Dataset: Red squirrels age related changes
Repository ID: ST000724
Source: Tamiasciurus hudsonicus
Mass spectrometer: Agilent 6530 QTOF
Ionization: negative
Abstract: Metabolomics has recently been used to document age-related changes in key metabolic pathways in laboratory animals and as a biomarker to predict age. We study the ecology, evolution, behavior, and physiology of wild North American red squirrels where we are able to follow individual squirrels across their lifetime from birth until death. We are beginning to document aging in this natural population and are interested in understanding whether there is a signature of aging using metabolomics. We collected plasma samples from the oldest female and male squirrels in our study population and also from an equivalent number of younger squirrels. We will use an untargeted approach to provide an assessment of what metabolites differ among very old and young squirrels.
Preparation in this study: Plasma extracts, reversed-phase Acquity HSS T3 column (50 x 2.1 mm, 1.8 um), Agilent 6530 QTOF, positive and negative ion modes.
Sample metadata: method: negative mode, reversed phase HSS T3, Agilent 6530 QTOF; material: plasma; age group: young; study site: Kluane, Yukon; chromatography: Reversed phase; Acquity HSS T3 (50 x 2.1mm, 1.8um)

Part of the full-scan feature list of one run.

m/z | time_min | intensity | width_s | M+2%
305.249 | 22.89 | 8.2e4 | 4 | 4
374.133 | 22.89 | 3.0e4 | 3 | 37
355.159 | 22.89 | 2.8e4 | 3 | 9
594.396 | 22.89 | 2.4e4 | 3 | -
373.236 | 22.89 | 1.0e4 | 3 | -
583.469 | 22.89 | 6.9e3 | 2 | -
365.226 | 22.89 | 6.7e3 | 3 | -
644.412 | 22.89 | 6.1e3 | 3 | 26
329.249 | 22.90 | 4.6e4 | 3 | 3
397.236 | 22.90 | 6.8e3 | 3 | -
597.366 | 22.90 | 7.0e3 | 3 | -
403.164 | 22.92 | 8.9e3 | 3 | -
522.286 | 22.95 | 1.3e4 | 3 | 10
281.249 | 22.96 | 6.5e5 | 4 | 2
349.236 | 22.96 | 6.5e4 | 4 | 3
130.944 | 22.96 | 5.0e4 | 61 | -
585.487 | 22.96 | 4.4e4 | 3 | 9
381.175 | 22.96 | 4.3e4 | 3 | 10
400.148 | 22.96 | 3.9e4 | 3 | 40
646.428 | 22.96 | 3.8e4 | 3 | 18
100.934 | 22.96 | 3.5e4 | 75 | -
381.259 | 22.96 | 3.4e4 | 12 | 30
317.225 | 22.96 | 3.1e4 | 3 | 34
627.539 | 22.96 | 3.1e4 | 4 | 14
690.454 | 22.96 | 2.4e4 | 4 | 19
339.207 | 22.96 | 1.9e4 | 4 | 33
653.473 | 22.96 | 1.8e4 | 3 | -
327.254 | 22.96 | 1.7e4 | 4 | -
417.223 | 22.96 | 1.3e4 | 4 | -
116.928 | 22.96 | 1.0e4 | 63 | -
595.345 | 22.96 | 1.0e4 | 3 | -
889.724 | 22.96 | 8.3e3 | 3 | -
563.504 | 22.96 | 8.0e3 | 3 | -
134.893 | 22.96 | 6.1e3 | 11 | -
901.679 | 22.97 | 9.4e3 | 3 | 57
832.643 | 22.98 | 6.4e3 | 3 | -
665.429 | 22.99 | 6.5e3 | 6 | 45
596.394 | 23.00 | 4.7e4 | 3 | -
454.203 | 23.00 | 1.3e4 | 7 | 13
586.365 | 23.00 | 8.7e3 | 3 | 36
331.264 | 23.00 | 2.0e4 | 3 | -
429.180 | 23.00 | 9.5e3 | 4 | 48
419.152 | 23.00 | 6.3e3 | 3 | -
269.249 | 23.05 | 2.8e4 | 3 | 2
442.203 | 23.05 | 7.5e3 | 4 | -
417.181 | 23.05 | 6.1e3 | 3 | -
307.264 | 23.07 | 5.4e4 | 3 | 3
480.218 | 23.07 | 7.2e3 | 3 | -
375.252 | 23.07 | 6.0e3 | 3 | -
832.534 | 23.10 | 6.2e3 | 5 | -
295.264 | 23.13 | 1.9e4 | 3 | 3
357.280 | 23.13 | 9.0e3 | 3 | -
144.923 | 23.16 | 1.2e4 | 77 | -
217.952 | 23.19 | 1.0e4 | 13 | -
694.485 | 23.23 | 2.3e4 | 4 | 19
412.192 | 23.23 | 7.2e3 | 5 | -
283.265 | 23.24 | 1.9e5 | 4 | 2
383.190 | 23.24 | 2.9e4 | 3 | 10
351.252 | 23.24 | 2.8e4 | 4 | -
402.164 | 23.24 | 1.7e4 | 3 | 41
650.459 | 23.24 | 1.6e4 | 3 | 19
589.517 | 23.24 | 1.0e4 | 3 | 11
419.239 | 23.24 | 9.6e3 | 4 | -
329.269 | 23.24 | 8.9e3 | 4 | -
341.223 | 23.24 | 8.3e3 | 4 | 35
657.504 | 23.24 | 7.2e3 | 3 | -
669.461 | 23.25 | 6.3e3 | 4 | 47
431.195 | 23.26 | 1.3e4 | 6 | 43
421.166 | 23.26 | 8.7e3 | 4 | -
423.165 | 23.26 | 6.0e3 | 5 | 26
456.219 | 23.27 | 1.8e4 | 6 | 13
309.280 | 23.31 | 4.6e4 | 3 | -
624.425 | 23.31 | 2.4e4 | 4 | 9
482.234 | 23.31 | 9.3e3 | 3 | 16
862.558 | 23.34 | 6.9e3 | 27 | -
860.564 | 23.37 | 7.6e3 | 6 | -
297.279 | 23.38 | 6.5e3 | 3 | -
638.440 | 23.51 | 7.2e3 | 4 | 10
311.295 | 23.66 | 2.8e4 | 4 | 3
719.534 | 23.66 | 1.2e4 | 4 | 12
484.250 | 23.66 | 1.1e4 | 4 | 12
652.456 | 23.71 | 2.4e4 | 4 | 9
745.550 | 23.76 | 2.6e4 | 4 | 13
822.530 | 23.79 | 9.0e3 | 4 | 18
818.556 | 23.80 | 6.2e3 | 4 | 23
765.576 | 23.81 | 8.6e3 | 3 | 15
619.289 | 23.83 | 6.8e3 | 17 | 10
595.289 | 23.85 | 6.1e3 | 19 | -
733.551 | 23.86 | 4.2e4 | 3 | 11
723.522 | 23.86 | 8.0e3 | 3 | 44
801.539 | 23.86 | 7.2e3 | 4 | 14
446.376 | 23.89 | 8.3e3 | 4 | -
421.227 | 23.91 | 3.0e4 | 6 | 8
325.184 | 23.91 | 1.6e4 | 5 | 9
163.898 | 23.92 | 6.1e3 | 11 | -
581.366 | 23.93 | 5.1e5 | 4 | 41
305.179 | 23.93 | 5.4e4 | 3 | 7
591.394 | 23.93 | 2.7e4 | 4 | 13
848.545 | 23.94 | 1.0e4 | 3 | 21
744.563 | 23.96 | 6.4e3 | 4 | 16
362.946 | 23.97 | 6.4e3 | 8 | -
824.546 | 23.99 | 1.1e5 | 5 | 13
892.532 | 23.99 | 2.0e4 | 5 | 17
960.519 | 23.99 | 7.0e3 | 6 | 21
814.517 | 24.00 | 1.5e4 | 5 | 42
217.952 | 24.02 | 2.1e4 | 16 | -
173.959 | 24.06 | 6.4e3 | 14 | -
659.513 | 24.08 | 1.1e4 | 3 | 12
883.541 | 24.08 | 7.7e3 | 6 | -
747.568 | 24.10 | 2.5e5 | 4 | 11
737.538 | 24.10 | 3.0e4 | 5 | 41
815.554 | 24.10 | 2.8e4 | 5 | 13
874.560 | 24.12 | 1.1e4 | 4 | 18
812.546 | 24.15 | 9.6e3 | 3 | 21
850.562 | 24.16 | 9.1e4 | 3 | 15
918.548 | 24.16 | 1.5e4 | 3 | 18
840.532 | 24.16 | 1.1e4 | 3 | 49
788.975 | 24.16 | 8.9e3 | 23 | -
788.544 | 24.18 | 1.1e4 | 4 | -
762.510 | 24.20 | 9.4e3 | 4 | 16
491.360 | 24.20 | 8.2e3 | 14 | 17
339.327 | 24.21 | 5.6e4 | 3 | 3
407.314 | 24.21 | 1.6e4 | 4 | -
790.519 | 24.21 | 1.5e4 | 7 | -
468.256 | 24.21 | 8.4e3 | 4 | 10
487.260 | 24.21 | 7.2e3 | 4 | 46
800.546 | 24.21 | 1.7e5 | 5 | 12
738.508 | 24.22 | 3.6e4 | 3 | 16
712.492 | 24.22 | 1.5e4 | 3 | 12
792.517 | 24.22 | 6.6e3 | 6 | 11
791.521 | 24.23 | 6.5e3 | 7 | -
868.532 | 24.25 | 1.4e4 | 7 | 15
773.579 | 24.25 | 7.3e3 | 5 | 16
749.582 | 24.31 | 2.1e4 | 4 | 11
850.561 | 24.35 | 9.0e4 | 4 | -
918.547 | 24.35 | 1.2e4 | 5 | 26
840.532 | 24.35 | 9.3e3 | 5 | 50
762.514 | 24.36 | 2.0e4 | 5 | -
876.575 | 24.36 | 1.4e4 | 4 | 17
173.925 | 24.36 | 7.5e3 | 17 | -
761.581 | 24.36 | 1.0e4 | 4 | -
852.572 | 24.37 | 2.2e4 | 6 | 14
894.548 | 24.38 | 1.5e4 | 12 | 17
770.513 | 24.39 | 7.7e3 | 5 | -
816.532 | 24.40 | 2.0e4 | 5 | 49
826.563 | 24.41 | 3.3e5 | 4 | 13
738.509 | 24.44 | 1.2e5 | 4 | 12
746.514 | 24.45 | 4.7e4 | 4 | 13
734.513 | 24.45 | 8.7e3 | 4 | -
802.563 | 24.46 | 4.0e5 | 5 | 13
714.509 | 24.47 | 1.6e5 | 3 | 10
788.524 | 24.48 | 3.3e4 | 3 | 15
792.533 | 24.48 | 2.4e4 | 6 | 41
582.511 | 24.49 | 4.0e4 | 4 | 9
696.498 | 24.49 | 1.2e4 | 4 | 14
722.513 | 24.49 | 9.3e3 | 3 | 13
870.548 | 24.51 | 1.4e4 | 5 | 15
814.560 | 24.51 | 8.8e3 | 4 | -
217.952 | 24.53 | 1.4e4 | 11 | -
842.547 | 24.54 | 1.2e4 | 4 | 47
920.564 | 24.54 | 1.1e4 | 4 | 19
852.577 | 24.55 | 1.3e5 | 4 | 15
764.525 | 24.57 | 6.1e4 | 4 | 14
173.927 | 24.57 | 7.5e3 | 16 | -
828.579 | 24.60 | 2.1e5 | 5 | 14
818.549 | 24.60 | 1.8e4 | 7 | 44
740.526 | 24.61 | 1.4e5 | 4 | 11
896.564 | 24.62 | 1.6e4 | 9 | 18
843.581 | 24.67 | 6.2e3 | 3 | -
775.597 | 24.68 | 3.5e4 | 5 | -
687.545 | 24.68 | 1.9e4 | 3 | 9
130.944 | 24.69 | 5.8e4 | 6 | -
100.934 | 24.69 | 5.2e4 | 6 | 6
746.515 | 24.69 | 3.8e4 | 4 | -
515.279 | 24.69 | 2.4e4 | 6 | 8
325.184 | 24.69 | 2.0e4 | 6 | 8
740.525 | 24.70 | 6.6e4 | 4 | 16
852.577 | 24.70 | 4.8e4 | 4 | -
887.565 | 24.70 | 3.3e4 | 4 | 17
144.923 | 24.70 | 2.3e4 | 6 | 19
885.551 | 24.70 | 2.2e4 | 4 | -
861.550 | 24.70 | 1.4e4 | 5 | -
810.564 | 24.70 | 1.2e4 | 4 | -
728.525 | 24.70 | 1.1e4 | 3 | -
857.521 | 24.70 | 1.0e4 | 4 | 26
485.273 | 24.70 | 9.2e3 | 3 | -
764.525 | 24.71 | 1.6e5 | 3 | 15
112.986 | 24.71 | 6.9e4 | 6 | 1
710.513 | 24.71 | 4.1e4 | 3 | 14
833.520 | 24.71 | 2.7e4 | 4 | 15
657.474 | 24.71 | 1.3e4 | 3 | -
465.304 | 24.71 | 7.4e3 | 4 | 11
119.036 | 24.71 | 7.2e3 | 6 | -
832.523 | 24.71 | 6.5e3 | 3 | -
722.515 | 24.71 | 3.3e5 | 3 | 13
878.592 | 24.71 | 3.4e4 | 4 | 18
514.276 | 24.72 | 5.7e4 | 6 | -
584.526 | 24.72 | 4.4e4 | 4 | 8
840.576 | 24.72 | 4.2e4 | 5 | 19
790.530 | 24.72 | 2.9e4 | 4 | 23
